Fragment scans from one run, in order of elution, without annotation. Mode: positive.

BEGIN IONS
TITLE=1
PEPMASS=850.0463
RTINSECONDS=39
149.9701 73
182.9635 76
205.9183 71
212.9113 62
215.9672 68
299.9272 126
319.9264 68
368.9913 94
388.4586 76
453.9352 76
571.1268 73
585.0104 85
675.9776 147
677.0253 68
807.8488 71
808.0052 999
809.0114 115
850.0339 135
END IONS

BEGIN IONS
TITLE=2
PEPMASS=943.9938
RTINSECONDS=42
237.1370 88
256.8540 64
338.9413 48
362.9389 72
447.0165 100
453.9506 64
546.8270 64
551.9150 64
640.0622 56
661.8337 96
674.7275 104
749.0930 52
787.7901 76
806.7502 72
833.7914 100
887.7863 56
943.9901 999
END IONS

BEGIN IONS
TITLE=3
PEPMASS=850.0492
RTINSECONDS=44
166.9242 63
175.9599 81
182.9670 93
233.9763 57
236.9636 87
243.9361 49
245.9415 144
246.9280 53
272.1077 63
315.9492 47
451.9282 75
563.3246 73
655.9813 75
675.9758 100
676.9738 61
808.0008 999
808.9994 215
850.0532 112
END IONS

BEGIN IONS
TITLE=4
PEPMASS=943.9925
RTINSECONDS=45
309.9594 79
311.0707 92
334.0559 55
395.0334 116
407.9116 97
453.9724 74
490.8296 102
514.8452 74
613.8244 55
618.0051 111
674.7836 74
788.0283 102
831.7717 88
852.7163 65
911.4532 55
917.8044 102
927.8363 65
943.9954 999
END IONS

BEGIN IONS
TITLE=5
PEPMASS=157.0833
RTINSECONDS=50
78.9979 88
98.9708 92
108.0749 100
115.9995 88
116.0685 107
134.9632 65
148.0225 84
150.9883 142
157.0828 999
END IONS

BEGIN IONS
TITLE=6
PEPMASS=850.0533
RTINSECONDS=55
194.9468 77
208.9598 94
212.9141 100
221.0966 91
236.9584 114
245.9400 188
248.9198 85
337.9423 80
449.9480 74
491.0157 94
563.8927 74
563.9648 142
624.5707 85
655.9752 100
675.9730 159
808.0049 999
808.0985 105
809.0114 361
END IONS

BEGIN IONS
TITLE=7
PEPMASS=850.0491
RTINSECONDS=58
215.9701 40
228.9140 45
243.9474 55
244.9274 42
245.9375 50
263.9568 70
330.0641 72
330.1117 54
339.9375 52
441.9821 40
543.9691 52
548.9537 55
655.9783 117
675.9802 127
793.2674 50
808.0038 999
809.0197 72
850.0372 154
END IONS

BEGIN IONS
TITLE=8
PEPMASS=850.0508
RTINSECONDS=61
154.9979 63
228.9103 79
243.9461 119
245.9424 104
246.9446 68
287.9456 58
320.7682 61
339.9345 74
340.9233 66
359.9421 84
563.9551 124
635.9720 68
643.1976 61
675.9758 140
697.8188 81
807.9270 177
807.9982 999
808.9988 352
END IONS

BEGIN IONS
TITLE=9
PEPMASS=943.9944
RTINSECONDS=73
471.5702 73
498.4885 73
517.3863 45
567.0530 69
583.8416 52
675.8272 52
683.4902 73
688.9122 146
692.5314 66
750.5642 52
852.2784 62
872.0024 49
943.9926 999
END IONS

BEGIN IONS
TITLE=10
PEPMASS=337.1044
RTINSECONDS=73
114.9176 88
140.9894 88
181.0862 84
219.0657 100
233.0731 60
247.0872 135
320.1226 60
335.2041 72
335.3572 52
337.1019 999
END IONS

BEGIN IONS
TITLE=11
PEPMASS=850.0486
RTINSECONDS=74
183.9070 88
241.9539 86
243.9440 166
246.8847 66
246.9205 113
249.9022 77
264.9126 69
299.9312 66
323.1122 69
346.9984 66
411.9502 80
471.9663 121
546.8123 80
555.9841 77
563.9694 75
675.9805 179
808.0038 999
808.9960 149
END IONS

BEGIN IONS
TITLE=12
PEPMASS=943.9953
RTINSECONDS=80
337.9317 64
393.0145 86
415.0808 57
459.1008 136
524.9517 122
565.8893 72
575.9224 54
583.0015 64
606.9944 57
616.6905 79
650.9067 50
697.8848 57
710.9882 50
767.2321 54
837.7576 79
925.6188 54
941.0106 72
943.9893 999
END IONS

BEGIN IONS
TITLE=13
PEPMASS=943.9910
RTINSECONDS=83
129.0538 76
212.9129 108
360.0020 72
387.2523 60
472.3810 52
516.5038 84
535.7073 96
549.8019 80
554.7074 56
563.6296 64
597.0706 48
770.6965 56
778.7502 84
869.6854 60
901.9984 72
909.4540 140
941.4897 96
943.9864 999
END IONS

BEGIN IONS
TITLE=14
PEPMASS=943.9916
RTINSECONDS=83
311.1796 110
395.4801 53
428.8796 44
430.9089 41
478.8191 63
503.9872 60
521.7982 81
526.9471 47
547.0107 47
689.9425 44
741.0798 53
741.2905 66
743.7969 56
754.8064 56
779.8588 60
803.8519 72
902.0123 47
943.9979 999
END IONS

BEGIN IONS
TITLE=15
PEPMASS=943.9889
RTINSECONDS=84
127.9910 19
319.9389 37
322.8098 31
332.8844 29
394.2538 34
629.2819 33
653.4225 25
654.9568 36
656.6703 26
661.3157 29
662.8218 19
669.5345 20
677.6686 29
698.6855 34
702.5986 31
808.3068 25
865.1299 29
943.9940 999
END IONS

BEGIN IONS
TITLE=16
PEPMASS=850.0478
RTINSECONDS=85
83.0260 61
148.9814 44
173.0947 42
178.0817 46
185.9474 49
214.9328 57
237.9492 51
246.9227 61
309.1660 44
319.9452 47
506.7996 44
575.8957 61
675.9753 80
693.6140 42
808.0007 999
808.9509 59
809.0067 112
850.0452 106
END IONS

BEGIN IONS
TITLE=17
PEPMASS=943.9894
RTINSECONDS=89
322.2705 70
398.9972 62
455.4804 57
466.1050 110
487.4508 128
494.7316 88
542.9597 84
610.9753 48
679.0372 75
708.8180 84
741.1396 75
780.9357 48
791.0015 92
793.8428 136
806.7961 88
940.9828 70
943.9894 999
END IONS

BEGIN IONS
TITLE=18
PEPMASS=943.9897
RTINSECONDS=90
129.0457 74
269.0981 106
275.0316 143
298.1679 74
440.9561 153
451.9829 130
498.5050 148
507.5018 116
553.9385 83
608.9567 79
609.9429 83
663.9767 88
719.7549 65
763.9368 88
789.0887 60
832.9783 74
941.4822 106
943.9980 999
END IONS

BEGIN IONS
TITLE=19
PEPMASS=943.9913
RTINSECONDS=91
232.9226 53
253.1424 70
508.8675 46
591.7677 63
624.8477 42
650.9330 46
775.6683 67
787.9166 39
797.8961 56
815.0070 46
943.9911 999
END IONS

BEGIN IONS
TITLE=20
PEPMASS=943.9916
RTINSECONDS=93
222.9123 55
250.9198 64
253.1357 64
276.9782 93
320.9128 71
451.4722 84
635.9572 55
669.0274 58
673.9120 61
690.7880 48
728.5629 77
756.6313 58
763.2838 74
770.0698 84
812.6739 100
846.9622 74
851.8824 100
943.9927 999
END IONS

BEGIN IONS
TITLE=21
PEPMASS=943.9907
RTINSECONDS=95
231.9651 57
294.3015 57
320.8729 37
476.1768 70
588.9985 40
589.7143 75
628.7185 55
648.7070 45
667.5012 37
681.1182 42
682.4204 47
718.6970 90
724.7584 40
725.8391 50
748.7249 60
759.7463 47
836.3138 50
943.9866 999
END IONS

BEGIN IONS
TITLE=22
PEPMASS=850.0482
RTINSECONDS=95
129.0416 73
175.9898 158
228.9254 71
235.9755 71
245.9214 100
271.9148 58
320.0172 73
354.3776 58
364.9229 63
388.9429 68
430.9564 58
610.8065 66
655.9504 134
664.8849 83
676.9623 110
808.0034 999
809.0003 112
850.0446 173
END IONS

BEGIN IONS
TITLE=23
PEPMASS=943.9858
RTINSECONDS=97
227.9026 31
290.8736 36
301.9129 40
351.1341 38
358.8372 51
370.8651 42
426.8174 54
447.1708 54
498.4678 47
507.4835 47
511.8580 56
559.8950 69
601.9920 38
675.5519 49
706.5654 56
785.0662 33
880.9159 60
943.9934 999
END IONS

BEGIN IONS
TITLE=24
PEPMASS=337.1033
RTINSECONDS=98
189.0301 71
221.0934 71
226.9804 59
245.0777 67
252.1349 104
271.9991 41
305.0879 59
330.8481 111
337.1062 999
END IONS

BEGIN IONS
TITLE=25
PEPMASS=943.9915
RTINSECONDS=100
214.9179 98
372.0298 94
413.7671 77
518.7976 64
598.9720 111
607.6495 60
670.2137 94
694.8954 64
701.1001 51
722.8932 98
802.1465 77
809.0051 68
943.9861 999
END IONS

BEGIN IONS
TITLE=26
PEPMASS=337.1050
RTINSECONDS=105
153.0022 102
182.0837 36
250.9879 50
260.0336 44
278.2033 22
307.0477 44
317.1294 54
317.1959 24
335.2264 32
337.1043 999
END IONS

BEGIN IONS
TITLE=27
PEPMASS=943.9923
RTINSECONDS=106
178.0677 113
312.8001 94
321.9522 56
364.9648 94
405.7884 94
447.8354 52
456.1721 61
459.0768 70
498.9937 75
568.9903 131
592.7230 89
632.8736 80
682.7675 70
692.5988 75
814.6292 98
943.9900 999
END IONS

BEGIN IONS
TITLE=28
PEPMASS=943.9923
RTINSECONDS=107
135.9765 53
216.9513 61
357.2314 72
380.7899 43
426.9170 53
545.9561 40
565.9842 37
658.8913 51
678.9684 48
713.8745 56
733.9755 64
783.7357 53
866.0477 29
904.9211 32
923.0201 45
923.9891 75
940.9929 64
943.9839 999
END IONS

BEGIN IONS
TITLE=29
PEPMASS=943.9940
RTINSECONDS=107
209.0408 80
302.8827 76
347.8621 59
357.7963 84
360.9274 67
366.7665 72
389.8075 118
433.0510 89
462.8554 93
488.9735 51
529.1967 80
625.6353 139
653.8148 67
709.6912 55
804.6536 80
922.0154 51
944.0004 999
END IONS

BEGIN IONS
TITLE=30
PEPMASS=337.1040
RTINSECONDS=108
113.0705 72
148.0650 100
164.0683 93
169.0265 90
237.1081 55
243.0178 83
255.8631 69
271.1785 62
302.0384 62
313.2100 48
335.1840 65
337.1017 999
END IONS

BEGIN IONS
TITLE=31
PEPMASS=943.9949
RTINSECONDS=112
217.1943 76
350.9150 102
378.1974 51
454.6912 62
457.0857 69
475.7264 73
487.9559 47
489.8734 91
690.6340 54
766.5803 62
820.7608 84
881.7854 58
901.9915 54
937.1925 44
941.2175 80
941.4606 69
943.9860 999
END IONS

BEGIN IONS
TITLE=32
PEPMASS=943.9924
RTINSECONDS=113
241.0258 99
333.8665 62
377.1992 83
428.9937 91
506.0770 83
540.6750 45
563.8723 103
566.9585 99
576.7316 54
583.6879 45
657.9174 50
662.8785 70
728.6761 95
910.2404 99
924.1812 50
930.6989 58
943.9913 999
END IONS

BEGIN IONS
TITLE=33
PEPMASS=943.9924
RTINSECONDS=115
324.8904 48
396.9248 122
572.7343 58
600.9705 75
604.7114 58
760.6104 99
783.9592 44
925.2028 54
943.9915 999
END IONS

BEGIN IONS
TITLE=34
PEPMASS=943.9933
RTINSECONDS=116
260.8381 83
378.8969 79
396.3863 94
498.4968 94
524.9597 65
585.8350 79
594.7347 101
616.8167 69
630.8973 79
645.8236 69
694.7344 72
746.6415 79
752.7051 72
783.7641 69
876.4944 65
902.0120 79
927.2504 76
943.9915 999
END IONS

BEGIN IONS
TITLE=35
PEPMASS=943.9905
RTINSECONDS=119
84.9195 46
261.9645 48
306.1041 37
326.9185 59
359.0077 37
370.8871 39
459.5083 32
521.9194 35
547.1274 59
557.1028 52
749.7396 48
784.7408 37
815.7957 54
830.4503 32
887.5916 48
904.1943 80
904.5233 32
943.9899 999
END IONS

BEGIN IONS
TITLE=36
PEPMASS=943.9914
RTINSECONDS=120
95.0097 74
225.0030 77
247.9621 113
319.0785 59
360.7697 59
384.1321 56
450.9701 86
560.9124 51
577.8131 68
646.9857 45
669.7291 143
694.7256 62
705.1823 48
768.7490 51
836.7647 51
846.7491 56
851.8079 54
943.9943 999
END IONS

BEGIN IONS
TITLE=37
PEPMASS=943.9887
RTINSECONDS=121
186.0413 77
238.0091 75
378.7818 86
391.8112 49
427.0774 66
534.8106 52
557.9049 86
647.9139 57
657.8575 60
660.8688 60
679.7196 80
713.9865 52
714.9647 57
716.7015 57
860.3264 60
911.1339 66
941.4673 55
943.9911 999
END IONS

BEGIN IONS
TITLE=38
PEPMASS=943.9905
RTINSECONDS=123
175.9892 58
411.0945 44
498.4877 55
506.8269 52
508.0110 94
517.0284 36
519.6544 39
667.8289 33
690.8643 58
696.8114 52
763.6981 50
765.7250 33
801.9666 33
882.0378 77
893.1347 41
940.9664 50
941.4872 36
943.9965 999
END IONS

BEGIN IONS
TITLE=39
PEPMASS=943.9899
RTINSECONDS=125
205.8011 90
287.9962 94
337.1126 81
380.9949 107
424.9766 77
490.8676 90
500.8107 69
539.2408 103
556.8859 111
607.7558 73
692.4141 81
696.9811 73
811.4866 69
885.0616 69
885.1441 86
925.6119 201
941.4687 90
943.9949 999
END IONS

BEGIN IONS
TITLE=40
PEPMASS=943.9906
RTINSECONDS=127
190.0495 137
251.1869 70
337.1107 92
368.9952 85
372.1101 74
380.8010 78
499.9683 74
507.4915 89
565.5312 100
575.7185 55
624.4395 81
641.8462 70
678.9672 104
767.2776 81
783.6662 59
853.6253 100
896.4564 96
943.9967 999
END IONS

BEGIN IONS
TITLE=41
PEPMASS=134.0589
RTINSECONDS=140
88.0381 69
106.0418 104
106.0673 240
132.0275 98
134.0604 999
END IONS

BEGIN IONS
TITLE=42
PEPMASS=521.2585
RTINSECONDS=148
170.9724 30
178.0865 26
222.1449 26
291.0448 25
305.0667 32
380.1780 29
395.4851 37
435.1085 25
442.4860 44
451.5022 32
479.1816 27
495.2251 27
498.4937 142
498.9872 32
505.0830 32
507.5149 65
508.0002 31
521.2617 999
END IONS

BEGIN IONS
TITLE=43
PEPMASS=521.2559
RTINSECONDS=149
116.0687 135
150.0884 135
171.0759 110
189.1261 110
242.0877 110
271.1691 114
281.1268 110
362.0485 105
389.1203 110
431.0783 135
439.1752 131
441.4879 118
451.4963 164
456.0644 105
498.5074 110
507.5085 114
519.2356 114
521.2583 999
END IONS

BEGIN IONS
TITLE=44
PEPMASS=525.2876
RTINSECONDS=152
97.0311 137
112.0803 127
120.0798 118
123.0408 113
129.0704 113
165.0715 147
198.0767 162
255.1115 127
268.0995 142
365.0272 118
382.1267 127
384.1367 113
418.1134 118
478.2104 122
482.1278 122
498.4986 171
506.7962 118
525.2832 999
END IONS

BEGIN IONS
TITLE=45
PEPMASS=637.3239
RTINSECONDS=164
154.0812 129
164.0699 134
195.0866 109
197.1097 106
209.1120 93
210.1100 122
211.1201 165
223.1199 113
269.1268 229
271.1425 179
283.1486 100
284.1499 197
285.1544 106
329.1607 91
343.1642 446
344.1716 999
345.1818 240
637.3271 895
END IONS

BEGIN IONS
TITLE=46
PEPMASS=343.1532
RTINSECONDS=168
79.0569 389
123.0415 527
137.0571 708
151.0796 389
152.0670 458
159.0475 402
160.0832 402
173.1167 583
181.0492 500
197.0637 666
210.1144 402
211.0795 430
212.0799 486
234.0376 430
237.0891 402
271.0941 999
273.1131 444
299.1632 444
END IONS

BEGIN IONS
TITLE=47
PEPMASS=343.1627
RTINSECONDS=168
84.0222 75
101.0286 82
102.0953 62
109.0644 73
122.0617 60
126.0866 64
130.0618 71
138.0404 75
145.0594 62
168.0583 64
190.0901 82
219.0666 124
219.1017 82
219.1373 93
247.0843 82
267.0678 69
329.2727 80
343.1594 999
END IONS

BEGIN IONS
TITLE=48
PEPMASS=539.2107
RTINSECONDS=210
122.0348 217
137.0601 671
138.0609 179
151.0386 999
191.0710 435
202.0799 252
226.0779 240
257.0980 206
307.0996 217
321.1116 244
333.1160 313
335.1296 400
347.1256 416
348.1335 183
349.1384 179
498.4961 339
511.2072 198
521.1941 286
END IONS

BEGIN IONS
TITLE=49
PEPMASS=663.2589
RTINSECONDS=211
131.0483 230
137.0597 956
151.0397 999
175.0757 279
187.0763 218
191.0692 165
237.0898 132
250.0681 150
259.0973 190
271.0767 150
286.0953 204
297.1115 628
317.1128 136
323.1335 145
333.1065 254
335.1268 181
347.1277 146
663.2610 261
END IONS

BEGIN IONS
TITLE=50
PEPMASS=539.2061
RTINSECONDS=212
137.0582 999
151.0358 175
163.0750 128
175.0672 113
191.0696 340
218.0745 115
242.0757 124
243.0786 140
255.0819 147
258.1084 112
273.0900 139
299.0688 134
314.0879 126
317.1223 139
321.1147 249
333.1136 175
347.1290 278
349.1445 179
END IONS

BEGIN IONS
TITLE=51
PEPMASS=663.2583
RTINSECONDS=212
137.0598 999
151.0398 326
151.0789 177
152.0431 101
175.0775 179
205.0641 145
259.0950 104
266.0893 104
277.0834 113
297.1130 449
317.1172 106
321.1154 179
322.1128 103
323.1273 137
327.1044 127
511.2083 132
539.2021 149
663.2629 129
END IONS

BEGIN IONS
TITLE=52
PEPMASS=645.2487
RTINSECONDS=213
137.0606 282
175.0765 120
176.0666 99
187.0729 205
201.0898 305
205.0650 110
265.0892 101
277.0862 96
297.1145 999
298.1158 200
299.1248 96
309.1090 110
321.1079 133
333.1142 175
335.1263 282
349.1565 111
521.1953 157
645.2457 122
END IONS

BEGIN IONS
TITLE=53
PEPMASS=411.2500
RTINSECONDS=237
135.0835 98
137.1325 86
149.0941 73
155.0307 163
185.1338 122
252.1296 73
331.1808 65
346.2044 94
352.1535 53
353.2465 94
358.1284 86
371.1305 114
411.2439 999
END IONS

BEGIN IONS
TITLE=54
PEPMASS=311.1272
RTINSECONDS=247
96.0886 49
142.9395 127
175.1466 42
195.0618 29
197.0511 25
237.0229 26
274.1784 31
277.0730 29
277.2122 34
278.2408 30
283.2344 31
292.2003 45
293.2132 71
294.1849 38
294.2299 26
295.2280 28
309.1447 37
311.1263 999
END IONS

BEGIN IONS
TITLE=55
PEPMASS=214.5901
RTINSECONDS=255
95.0841 129
111.1138 149
122.0336 139
123.0428 129
133.9292 149
169.9380 144
173.9838 114
174.9670 114
184.0963 144
190.9648 114
190.9940 139
192.0071 154
193.0634 154
193.0991 144
193.9871 144
194.0344 114
203.0840 999
208.9544 239
END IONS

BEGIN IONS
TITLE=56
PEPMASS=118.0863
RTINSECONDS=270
86.0058 164
118.0871 999
END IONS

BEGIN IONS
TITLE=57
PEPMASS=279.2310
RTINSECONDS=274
95.0858 199
109.0992 116
123.1223 102
135.1174 111
137.1374 116
145.1030 111
151.0524 106
157.1028 148
179.0784 130
181.0756 102
189.0598 162
191.0511 143
205.1641 166
221.1154 116
225.1030 199
237.0477 106
246.1477 130
279.2292 999
END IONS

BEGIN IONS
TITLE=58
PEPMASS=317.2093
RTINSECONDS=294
125.0568 135
137.0644 98
141.0548 117
149.0588 145
217.1390 140
263.1681 210
271.1234 89
272.0253 51
317.2047 999
END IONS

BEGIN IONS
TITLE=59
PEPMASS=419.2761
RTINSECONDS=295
133.1055 109
259.0820 87
267.1572 135
300.0618 83
301.1663 70
305.0085 48
313.2028 96
317.1990 87
351.0932 87
351.2043 126
369.1985 87
370.6516 140
371.2594 57
390.1237 79
417.2374 96
417.3455 105
419.2815 999
END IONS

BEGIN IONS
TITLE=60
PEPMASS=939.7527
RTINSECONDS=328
321.2127 122
339.2211 556
340.2260 65
345.2390 66
357.2316 357
358.2333 106
375.2405 116
376.2474 44
639.4890 999
640.4875 284
641.4871 70
643.4796 40
END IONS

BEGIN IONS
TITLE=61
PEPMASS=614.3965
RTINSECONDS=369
80.9463 32
82.9427 36
117.0929 30
156.9762 34
176.9797 31
178.1191 31
199.0480 31
221.1185 36
315.1745 41
335.1859 30
377.2089 34
392.1431 40
419.9587 30
528.3887 39
545.9786 36
603.4195 35
611.3842 56
614.3918 999
END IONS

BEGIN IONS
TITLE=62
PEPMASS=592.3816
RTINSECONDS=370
89.0595 64
90.0605 17
113.1306 14
117.0889 16
133.0860 35
144.0786 41
145.0770 21
166.0912 31
175.0958 26
177.1043 23
188.1045 49
199.1316 15
210.1097 16
409.3199 17
589.3817 25
589.8677 41
590.3850 21
592.3815 999
END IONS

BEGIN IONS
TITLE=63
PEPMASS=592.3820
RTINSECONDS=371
81.0295 39
81.0704 50
89.0634 84
99.0545 62
99.1157 43
122.0649 39
133.0733 39
166.0899 70
183.0535 45
188.1040 43
198.2323 43
232.1286 48
250.0220 77
277.2223 53
333.1816 59
409.3450 51
569.3150 56
592.3792 999
END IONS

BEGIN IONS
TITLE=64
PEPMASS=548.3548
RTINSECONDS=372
80.0545 20
89.0593 67
118.0943 7
133.0854 25
144.0773 41
166.0905 36
175.0940 11
177.1123 41
188.1056 22
235.2187 9
331.1698 8
333.1910 17
377.2154 11
523.9692 8
537.3739 10
545.3406 9
545.8555 16
548.3547 999
END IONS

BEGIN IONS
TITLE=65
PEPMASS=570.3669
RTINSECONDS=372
75.0243 43
113.1315 41
133.0851 60
166.0886 63
207.1000 41
218.1022 46
221.1183 35
232.1298 82
271.1111 40
286.7207 60
407.0569 51
417.1419 43
548.3517 77
548.8563 46
549.3862 51
567.8552 37
568.3669 46
570.3701 999
END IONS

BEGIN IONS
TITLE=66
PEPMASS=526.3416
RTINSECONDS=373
85.0997 22
89.0590 76
124.0807 16
166.0879 56
168.0459 17
175.0953 15
177.1144 56
187.0156 16
200.0984 15
210.1243 17
250.1125 21
251.0744 24
283.1699 16
286.2255 16
377.2231 17
392.0083 16
523.3331 39
526.3408 999
END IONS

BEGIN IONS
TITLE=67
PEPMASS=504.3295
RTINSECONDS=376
85.1025 21
133.0827 43
144.0762 23
166.0858 33
177.1118 17
188.0990 39
200.8674 14
233.9178 20
236.0262 17
248.9963 17
259.1716 21
305.9958 15
445.3240 18
482.2985 19
501.3087 17
501.3805 24
502.3366 21
504.3279 999
END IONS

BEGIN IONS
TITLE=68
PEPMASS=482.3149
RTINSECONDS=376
89.0578 20
102.0708 6
123.0378 5
131.0703 5
133.0862 18
144.0775 14
177.1095 11
188.1038 21
210.1186 10
232.1258 16
283.1813 6
377.2105 5
441.0566 6
456.2832 5
479.3048 7
480.3006 8
482.3139 999
END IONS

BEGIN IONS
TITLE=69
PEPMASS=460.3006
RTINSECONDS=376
80.0540 37
89.0615 112
102.0673 40
125.0919 45
133.0859 72
146.0901 48
166.0879 77
168.1089 46
177.1131 31
189.0473 35
239.9760 31
331.1691 30
355.1035 37
377.2051 66
402.2819 30
423.0988 35
457.2998 30
460.3026 999
END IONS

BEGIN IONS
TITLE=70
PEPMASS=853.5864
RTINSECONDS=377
92.0320 9
132.9807 9
177.1122 10
178.1148 13
226.9169 9
245.9350 18
247.9437 11
276.9218 10
319.9300 10
401.2556 11
520.2584 9
675.9989 11
797.8588 9
808.0004 55
809.0099 14
849.6420 22
850.0565 13
853.5890 999
END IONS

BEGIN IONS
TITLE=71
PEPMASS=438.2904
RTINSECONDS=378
103.0886 71
112.0118 49
145.0173 40
146.1085 55
164.1051 59
178.0056 39
189.0477 44
215.0906 53
223.1469 42
236.0280 66
264.1913 39
265.1021 40
277.0977 40
323.1800 51
407.2863 66
435.2733 44
435.3201 51
438.2848 999
END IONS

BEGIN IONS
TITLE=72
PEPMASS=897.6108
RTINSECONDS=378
105.0676 54
212.9205 64
219.0019 75
287.1464 80
292.9542 51
307.2611 51
330.3239 77
425.2864 67
446.2094 51
453.1514 54
495.4078 59
519.2538 54
567.2755 51
608.0361 51
655.3260 72
809.5558 51
893.6669 85
897.6084 999
END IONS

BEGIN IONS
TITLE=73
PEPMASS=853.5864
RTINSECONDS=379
89.0599 22
178.1122 14
187.9614 15
195.1049 19
231.9149 19
307.0710 15
382.2659 13
655.9767 16
675.9656 18
695.9843 13
760.3055 13
808.0026 105
809.0101 30
809.5656 14
810.5670 18
849.6324 23
850.6381 32
853.5854 999
END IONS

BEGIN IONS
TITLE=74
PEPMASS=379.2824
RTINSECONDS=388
102.9472 111
139.0813 106
150.0277 120
163.1486 79
169.0059 106
169.9724 69
171.1426 55
174.0130 79
176.9850 102
237.1113 134
249.1159 139
267.1569 51
337.2049 143
339.1815 120
377.1369 92
379.2830 999
END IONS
